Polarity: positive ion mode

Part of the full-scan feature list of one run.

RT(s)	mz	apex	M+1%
949	792.467	1.1e2	64
949	746.457	7.7e1	-
949	720.438	7.3e1	72
949	725.400	7.3e1	-
949	760.422	6.9e1	-
949	807.523	6.8e1	-
949	842.538	6.3e1	-
949	817.478	6.2e1	-
949	969.570	5.6e1	-
949	884.492	3.7e1	-
949	819.439	1.3e2	-
949	915.417	1.2e2	-
949	335.254	1.1e2	-
949	913.421	1.0e2	56
949	719.430	8.7e1	-
949	559.387	8.5e1	42
949	738.480	7.4e1	-
949	489.349	7.2e1	-
949	647.379	6.6e1	-
949	818.468	5.2e1	-
949	608.293	5.1e1	-
949	507.385	4.4e1	-
949	349.224	4.3e1	-
949	687.413	4.2e1	-
949	841.537	4.1e1	-
949	659.402	3.4e1	-
950	819.429	1.3e2	-
950	868.566	1.2e2	49
950	837.455	1.2e2	-
950	547.390	9.0e1	44
950	559.398	8.5e1	-
950	779.404	8.1e1	-
950	891.582	7.6e1	78
950	869.562	6.5e1	-
950	773.353	6.3e1	-
950	875.509	6.0e1	-
950	724.394	5.4e1	-
950	655.413	5.2e1	62
950	886.559	5.1e1	71
950	736.474	5.1e1	-
950	730.477	4.8e1	-
950	734.426	4.0e1	-
950	775.520	3.5e1	-
950	907.578	1.2e2	68
950	850.555	1.2e2	-
950	718.432	1.0e2	-
950	650.403	8.9e1	65
950	503.338	8.3e1	39
950	569.416	8.2e1	-
950	542.384	7.2e1	-
950	886.549	6.0e1	61
950	665.390	5.3e1	-
950	818.489	4.5e1	-
950	715.456	3.6e1	-
951	820.443	8.3e1	-
951	269.171	3.5e1	-
951	964.593	3.4e1	-
951	791.506	6.4e1	-
951	435.279	6.2e1	-
951	589.472	4.7e1	-
951	761.401	3.8e1	-
952	643.445	4.6e1	-
952	102.073	3.7e1	-
952	726.446	3.7e1	-
952	625.439	8.4e1	-
952	311.233	6.5e1	-
952	631.394	3.7e1	-
952	905.566	3.3e1	-
953	584.425	1.3e2	-
953	823.528	1.2e2	-
953	640.278	8.2e1	-
953	768.543	6.8e1	-
953	589.481	6.8e1	60
954	585.430	1.3e2	-
954	802.457	8.4e1	-
954	781.502	1.2e2	-
954	707.398	5.2e1	-
954	590.472	3.9e1	-
954	891.587	3.3e1	-
955	716.563	1.1e2	-
955	723.342	1.1e2	56
955	805.490	8.8e1	-
955	730.489	8.1e1	-
955	738.518	7.4e1	-
955	794.526	7.2e1	-
955	505.345	4.9e1	-
955	719.425	4.8e1	-
955	568.404	3.8e1	-
955	606.286	3.5e1	-
955	716.553	1.2e2	44
955	788.482	1.1e2	-
955	653.252	8.6e1	-
955	586.441	5.5e1	-
955	503.350	4.2e1	-
955	776.502	3.7e1	-
955	190.957	3.3e1	-
956	636.256	1.2e2	-
956	690.456	6.9e1	-
956	741.400	6.8e1	41
956	589.474	6.5e1	-
956	708.398	3.7e1	-
956	702.455	3.6e1	-
956	635.246	3.4e1	-
956	747.456	1.2e2	58
956	754.520	9.0e1	-
956	737.480	6.5e1	-
956	685.238	6.1e1	-
956	899.416	5.4e1	-
956	563.460	4.2e1	-
957	661.296	1.3e2	56
957	836.574	8.7e1	52
957	939.576	6.8e1	-
957	567.394	6.2e1	-
957	593.464	6.1e1	52
957	352.316	5.9e1	-
957	660.279	3.9e1	-
957	656.271	3.3e1	-
957	555.513	3.2e1	-
957	632.403	7.2e1	-
957	671.265	7.0e1	38
957	554.502	6.4e1	-
957	631.394	5.0e1	-
957	897.430	4.6e1	-
957	648.399	4.2e1	-
957	731.493	3.6e1	-
958	650.422	9.6e1	-
958	758.548	6.3e1	-
958	343.223	6.1e1	-
958	717.544	6.1e1	-
958	434.270	4.2e1	-
958	237.144	3.6e1	-
958	316.199	1.1e2	-
958	665.402	8.0e1	-
958	655.272	7.3e1	-
958	796.523	4.7e1	-
958	520.353	4.0e1	-
958	221.148	3.9e1	-
958	289.178	3.3e1	-
959	451.280	8.7e1	-
959	467.276	5.6e1	36
959	399.248	5.1e1	-
959	221.153	4.7e1	-
959	341.210	4.1e1	-
959	695.408	3.9e1	-
959	662.425	3.8e1	-
959	407.252	3.5e1	-
959	163.111	3.3e1	-
959	953.551	9.9e1	51
959	381.238	8.5e1	-
959	660.421	7.6e1	-
959	661.407	7.3e1	-
959	315.188	5.6e1	-
959	291.190	5.2e1	-
959	382.241	4.2e1	-
959	958.628	4.1e1	50
959	728.489	3.5e1	-
960	754.528	9.9e1	-
960	573.482	9.2e1	48
960	833.475	6.3e1	-
960	102.078	4.6e1	-
960	385.237	3.5e1	-
960	170.096	3.5e1	-
960	585.438	7.8e1	-
960	437.306	3.4e1	-
960	603.449	3.3e1	-
961	486.252	3.4e1	-
962	313.268	7.8e1	-
962	606.276	4.4e1	-
962	795.515	4.3e1	-
962	426.390	4.2e1	-
962	955.555	3.6e1	-
962	785.447	1.2e2	66
962	593.277	4.1e1	-
962	383.359	3.3e1	-
963	745.421	7.4e1	-
963	820.539	6.3e1	-
963	705.387	6.0e1	-
963	149.022	5.6e1	-
963	543.366	4.9e1	-
963	871.495	4.1e1	-
963	889.567	1.1e2	59
963	834.564	1.0e2	-
963	335.251	9.9e1	28
963	739.385	5.5e1	-
963	746.433	4.7e1	-
963	796.518	4.2e1	-
963	895.405	3.7e1	49
963	648.412	3.4e1	-
964	503.333	7.3e1	-
964	906.557	3.7e1	-
964	142.096	3.2e1	-
964	547.421	3.9e1	38
965	615.402	9.2e1	-
965	650.432	6.1e1	-
965	826.528	3.6e1	-
965	646.404	3.2e1	-
966	728.448	3.8e1	-
966	648.401	3.6e1	-
966	800.539	8.8e1	-
966	633.405	7.1e1	63
